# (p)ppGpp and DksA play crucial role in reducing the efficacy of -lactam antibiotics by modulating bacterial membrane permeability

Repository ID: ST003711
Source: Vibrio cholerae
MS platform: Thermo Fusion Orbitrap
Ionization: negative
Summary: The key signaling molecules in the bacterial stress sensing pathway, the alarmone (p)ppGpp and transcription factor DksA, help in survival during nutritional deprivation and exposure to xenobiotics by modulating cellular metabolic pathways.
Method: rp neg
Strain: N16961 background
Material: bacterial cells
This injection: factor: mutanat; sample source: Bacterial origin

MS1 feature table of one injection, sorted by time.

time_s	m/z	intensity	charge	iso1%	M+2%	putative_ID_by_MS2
496	174.956	3.1e5	-	-	-
501	740.493	5.3e5	1	37	9
501	723.503	4.9e5	1	38	10
501	713.474	2.7e5	1	40	33
501	241.011	6.2e4	-	-	-
501	262.976	5.4e4	-	-	-
501	305.023	4.1e4	-	-	-
501	791.490	3.7e4	-	-	-
503	187.098	7.7e5	1	9	-	C9H15O4-
503	228.991	1.0e5	1	5	-
503	209.080	8.8e4	-	-	-	C9H14NaO4-
503	206.989	3.8e4	-	-	-
504	247.001	1.3e5	1	6	7
504	245.002	7.7e4	-	-	-
506	171.103	3.9e4	-	-	-
510	836.587	6.7e4	-	-	-
511	337.029	4.0e4	-	-	-
513	323.014	8.9e4	1	9	20
513	336.993	3.9e4	-	-	-
515	308.998	2.0e5	1	6	-	C7H5F7NaO4-
515	279.007	7.2e4	-	-	-
517	259.934	3.7e4	-	-	-
519	355.020	8.9e4	1	11	-
519	230.986	7.8e4	-	-	-
519	223.000	4.1e4	-	-	-
520	294.982	2.1e5	-	-	-
520	273.017	4.6e4	-	-	-
520	232.986	4.2e4	-	-	-
520	197.963	4.1e4	-	-	-
522	262.992	9.7e4	-	-	-
524	264.992	4.9e5	1	4	3
526	201.113	2.4e5	-	-	-
526	296.998	1.7e5	-	-	-
526	341.004	1.6e5	-	-	-
526	119.947	1.1e5	-	-	-
526	238.995	5.6e4	-	-	-
526	223.096	3.8e4	-	-	-
526	289.008	3.8e4	-	-	-
527	129.976	2.7e5	-	-	-
527	310.997	6.5e4	-	-	-
527	248.997	6.1e4	-	-	-
529	373.010	1.4e5	1	9	-
529	246.981	1.3e5	-	-	-
529	387.026	6.3e4	-	-	-
529	368.999	5.5e4	-	-	-
531	358.995	1.6e5	-	-	-
531	312.973	4.1e4	-	-	-
533	242.944	1.0e5	-	-	-
533	378.919	6.2e4	-	-	-
533	310.931	6.0e4	-	-	-
533	401.006	4.3e4	-	-	-
535	326.989	1.6e5	1	7	-
535	418.996	4.7e4	-	-	-
535	268.986	3.9e4	-	-	-
536	748.174	2.3e5	1	44	-
536	265.951	6.0e4	-	-	-
538	405.017	1.0e5	-	-	-
538	166.051	4.2e4	-	-	-
538	401.926	4.1e4	-	-	-
538	329.004	4.1e4	-	-	-
538	281.003	3.9e4	-	-	-
538	419.032	3.8e4	-	-	-
540	391.001	1.6e5	-	-	-
540	333.938	6.6e4	-	-	-
540	253.108	6.5e4	-	-	-
540	306.998	5.2e4	-	-	-
540	306.919	5.2e4	-	-	-
540	386.990	4.5e4	-	-	-
540	433.012	4.0e4	-	-	-
540	287.012	3.7e4	-	-	-
542	344.979	8.2e4	-	-	-
542	361.010	5.5e4	-	-	-
542	278.987	4.5e4	-	-	-
542	284.997	3.8e4	-	-	-
542	104.954	3.8e4	-	-	-
544	251.093	2.0e5	-	-	-
544	256.986	1.5e5	-	-	-
544	259.001	9.2e4	-	-	-
544	437.023	6.4e4	-	-	-
544	280.983	6.2e4	-	-	-
544	353.004	4.9e4	-	-	-
544	403.001	4.3e4	-	-	-
544	343.004	4.0e4	-	-	-
545	423.007	1.2e5	1	9	-
545	215.129	7.7e4	-	-	-
545	305.003	6.3e4	-	-	-
545	320.998	5.5e4	-	-	-
545	452.923	5.0e4	-	-	-
545	356.999	4.7e4	-	-	-
545	300.992	4.2e4	-	-	-
545	385.010	4.0e4	-	-	-
545	302.987	3.8e4	-	-	-
547	376.985	1.1e5	-	-	-
547	417.017	3.9e4	-	-	-
549	282.982	1.3e5	-	-	-
549	328.988	6.5e4	-	-	-
549	379.001	6.3e4	-	-	-
549	382.995	3.9e4	-	-	-
551	455.014	9.2e4	-	-	-
551	384.936	8.0e4	-	-	-
551	338.989	6.0e4	-	-	-
551	469.029	5.7e4	-	-	-
551	238.932	5.6e4	-	-	-
551	346.994	5.3e4	-	-	-
551	362.941	3.7e4	-	-	-
552	314.989	2.6e5	-	-	-
552	274.976	1.2e5	-	-	-
552	440.998	1.1e5	1	11	-
552	408.992	9.7e4	-	-	-
552	226.966	5.7e4	-	-	-
552	360.994	5.5e4	-	-	-
552	483.009	4.3e4	-	-	-
552	332.998	3.8e4	-	-	-
552	451.039	3.8e4	-	-	-
554	193.087	7.1e5	-	-	-	C11H13O3-
554	337.009	4.5e4	-	-	-
554	350.989	4.4e4	-	-	-
554	451.002	3.8e4	-	-	-
554	420.992	3.7e4	-	-	-
556	253.145	4.4e5	-	-	-
556	251.093	2.2e5	-	-	-
556	207.103	2.1e5	-	-	-
556	473.004	8.7e4	1	13	-
556	370.995	5.2e4	-	-	-
556	240.991	4.8e4	-	-	-
556	298.993	4.7e4	-	-	-
556	325.009	4.5e4	-	-	-
556	318.982	4.3e4	-	-	-
556	324.989	4.1e4	-	-	-
558	487.020	8.6e4	-	-	-
558	374.990	5.1e4	-	-	-
560	435.007	4.7e4	-	-	-
560	501.035	4.4e4	-	-	-
561	505.010	9.2e4	-	-	-
561	322.994	7.6e4	-	-	-
561	343.000	6.0e4	-	-	-
561	519.026	5.6e4	-	-	-
561	321.211	4.3e4	-	-	-
561	394.976	4.2e4	-	-	-
561	334.993	4.1e4	-	-	-
561	375.006	4.0e4	-	-	-
563	355.000	7.3e4	-	-	-
563	537.017	6.9e4	-	-	-
563	458.989	5.3e4	-	-	-
567	420.251	1.3e7	1	24	3	C22H34N3O5-
567	374.245	2.4e6	1	23	-	C21H32N3O3-
567	437.241	6.4e5	1	22	-
568	506.197	7.5e4	-	-	-
570	490.995	5.8e4	-	-	-
570	396.991	5.2e4	-	-	-
572	293.176	1.9e6	1	18	-
572	146.966	4.0e5	-	-	-
572	361.163	2.3e5	-	-	-
572	309.171	8.3e4	-	-	-
572	523.001	7.2e4	-	-	-
572	467.014	4.7e4	-	-	-
574	316.948	1.4e5	-	-	-
574	569.023	6.0e4	-	-	-
574	601.029	5.5e4	-	-	-
574	485.004	5.1e4	-	-	-
574	392.997	4.4e4	-	-	-
574	551.032	4.2e4	-	-	-
576	394.296	9.1e5	-	-	-
576	447.135	5.3e5	-	-	-
576	248.961	2.2e5	-	-	-
576	180.973	1.2e5	-	-	-
576	372.990	7.7e4	-	-	-
576	555.007	6.8e4	-	-	-
576	360.990	6.4e4	-	-	-
576	452.998	5.0e4	-	-	-
576	517.011	4.1e4	-	-	-
576	464.998	3.8e4	-	-	-
576	432.992	3.8e4	-	-	-
577	243.160	1.1e5	-	-	-
577	619.020	6.2e4	-	-	-
577	587.014	6.2e4	-	-	-
577	340.984	6.1e4	-	-	-
577	605.004	5.5e4	-	-	-
577	583.039	4.6e4	-	-	-
577	549.017	4.3e4	-	-	-
577	470.989	4.1e4	-	-	-
577	356.979	4.1e4	-	-	-
577	502.995	4.0e4	-	-	-
579	285.126	2.0e5	-	-	-
579	102.957	1.1e5	-	-	-
579	572.998	5.6e4	-	-	-
579	540.992	5.1e4	-	-	-
579	437.003	4.7e4	-	-	-
579	416.997	4.0e4	-	-	-
579	581.023	3.8e4	-	-	-
581	323.259	1.5e5	1	21	-	C20H35O3-
583	194.082	1.2e6	-	-	-	C10H12NO3-
583	637.011	6.0e4	-	-	-
583	651.026	4.7e4	-	-	-
583	535.001	4.1e4	-	-	-
583	599.014	4.1e4	-	-	-
583	633.036	4.0e4	-	-	-
583	622.995	3.7e4	-	-	-
585	291.160	1.7e5	-	-	-	C17H23O4-
585	567.007	4.4e4	-	-	-
